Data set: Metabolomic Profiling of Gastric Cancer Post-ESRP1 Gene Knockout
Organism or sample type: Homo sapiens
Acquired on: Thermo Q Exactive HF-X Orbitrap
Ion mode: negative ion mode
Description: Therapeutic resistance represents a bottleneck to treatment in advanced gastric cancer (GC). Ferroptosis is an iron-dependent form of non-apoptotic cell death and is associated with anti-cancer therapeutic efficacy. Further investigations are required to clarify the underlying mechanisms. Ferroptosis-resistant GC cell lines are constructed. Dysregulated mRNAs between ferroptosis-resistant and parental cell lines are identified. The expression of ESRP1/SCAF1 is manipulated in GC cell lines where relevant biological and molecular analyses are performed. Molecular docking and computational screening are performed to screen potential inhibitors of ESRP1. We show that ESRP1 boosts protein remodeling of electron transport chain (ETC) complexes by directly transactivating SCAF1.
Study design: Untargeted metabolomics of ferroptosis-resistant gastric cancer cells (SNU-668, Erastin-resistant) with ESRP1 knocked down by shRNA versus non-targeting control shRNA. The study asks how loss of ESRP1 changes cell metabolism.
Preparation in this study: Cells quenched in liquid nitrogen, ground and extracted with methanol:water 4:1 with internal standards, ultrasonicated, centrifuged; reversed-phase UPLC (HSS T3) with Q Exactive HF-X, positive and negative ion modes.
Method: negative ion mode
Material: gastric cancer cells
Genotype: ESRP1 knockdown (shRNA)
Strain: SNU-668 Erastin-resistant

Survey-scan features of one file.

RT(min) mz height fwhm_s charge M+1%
1.05 440.0214 4.1e5 6 - -
1.05 477.9765 3.5e5 4 - -
1.06 238.0249 2.1e6 11 1 12
1.06 134.9424 1.7e6 5 - -
1.06 300.0252 8.9e5 10 - -
1.06 216.0428 4.8e5 4 - -
1.06 190.8917 3.5e5 8 - -
1.06 136.8907 1.7e6 7 - -
1.06 321.0490 9.2e5 4 - -
1.06 135.8938 5.8e5 7 - -
1.06 207.8362 4.8e5 9 - -
1.06 313.9547 3.4e5 9 - -
1.06 295.9835 3.1e5 9 - -
1.06 147.0483 3.0e5 11 - -
1.06 89.0277 2.9e5 17 - -
1.07 253.9990 1.2e6 9 1 14
1.07 102.0550 4.4e5 7 - -
1.08 285.0726 8.7e5 4 1 12
1.08 233.0597 3.6e5 4 - -
1.08 218.0665 3.0e5 6 - -
1.08 303.0831 2.4e6 5 1 19
1.08 248.0537 6.9e5 12 - -
1.08 325.0650 6.5e5 5 - -
1.08 231.0983 4.3e5 11 - -
1.08 199.0719 3.3e5 7 - -
1.09 155.8647 9.8e5 8 - -
1.09 200.9206 3.4e5 12 - -
1.09 292.9255 3.3e5 7 - -
1.09 258.1457 3.1e5 5 - -
1.09 158.8459 4.0e5 6 - -
1.09 168.8354 3.5e5 7 - -
1.09 201.8015 3.2e5 6 - -
1.10 197.8073 2.2e6 7 - -
1.10 195.8102 1.8e6 7 - -
1.10 153.8677 1.4e6 7 - -
1.10 199.8044 1.0e6 7 - -
1.10 157.8620 4.9e5 8 - -
1.10 170.8325 4.6e5 6 - -
1.10 188.0089 3.1e5 4 - -
1.10 245.1140 3.1e5 8 - -
1.10 112.9845 2.8e6 5 - -
1.10 224.0097 4.9e5 11 - -
1.11 96.9502 7.9e5 9 - -
1.11 231.1346 3.8e5 6 - -
1.11 226.0068 3.5e5 11 - -
1.11 154.9148 3.4e5 9 - -
1.12 284.7747 3.3e5 16 - -
1.13 96.9864 8.3e5 10 - -
1.13 91.0186 6.6e5 5 - -
1.13 228.8605 3.9e5 24 - -
1.13 89.0247 7.6e5 10 - -
1.16 234.0385 4.7e5 10 - -
1.16 112.8949 4.1e5 24 - -
1.17 80.9738 2.8e6 2 - -
1.17 89.0076 1.1e6 4 - -
1.18 104.9528 1.6e6 7 - -
1.18 131.0452 1.3e6 5 - -
1.18 90.0270 2.2e6 1 - -
1.19 198.0742 9.8e5 7 - -
1.19 115.0198 3.3e5 9 - -
1.19 333.0937 1.5e6 7 - -
1.19 119.9460 7.8e5 16 - -
1.19 80.9738 2.5e6 1 - -
1.19 128.9586 1.4e6 4 - -
1.19 90.9872 5.0e5 2 - -
1.20 242.1008 9.5e5 5 - -
1.20 188.0453 6.4e5 6 - -
1.21 80.9738 2.5e6 2 - -
1.21 162.9562 7.7e5 15 - -
1.21 104.9528 1.9e6 3 - -
1.22 89.0389 1.1e6 5 - -
1.22 91.0186 5.8e5 5 - -
1.22 96.9861 5.2e5 5 - -
1.22 89.0200 3.8e5 2 - -
1.22 172.9850 3.4e5 12 - -
1.23 157.0110 3.4e6 8 - -
1.23 120.9267 5.2e5 14 - -
1.23 180.9723 3.6e5 11 - -
1.23 201.0375 3.7e6 6 1 7
1.23 118.9297 1.1e6 16 - -
1.24 174.0013 9.9e5 7 - -
1.24 218.0666 3.1e5 4 - -
1.25 80.9738 2.7e6 2 - -
1.25 89.0259 4.9e5 9 - -
1.26 108.9009 2.9e6 3 - -
1.26 104.9528 1.8e6 6 - -
1.26 171.9462 8.7e5 11 - -
1.27 164.9563 1.9e6 15 - -
1.27 187.0413 1.4e6 8 - -
1.27 89.0075 1.1e6 4 - -
1.27 89.0201 4.4e5 1 - -
1.27 180.9303 4.4e5 16 - -
1.28 131.0452 1.5e6 6 - -
1.28 243.9678 6.4e5 6 - -
1.28 186.0449 3.1e5 6 - -
1.28 222.9154 3.0e5 11 - -
1.29 104.0342 9.8e5 45 - -
1.29 89.0389 9.7e5 4 - -
1.29 108.9009 3.0e6 3 - -
1.29 128.0343 1.6e6 24 - -
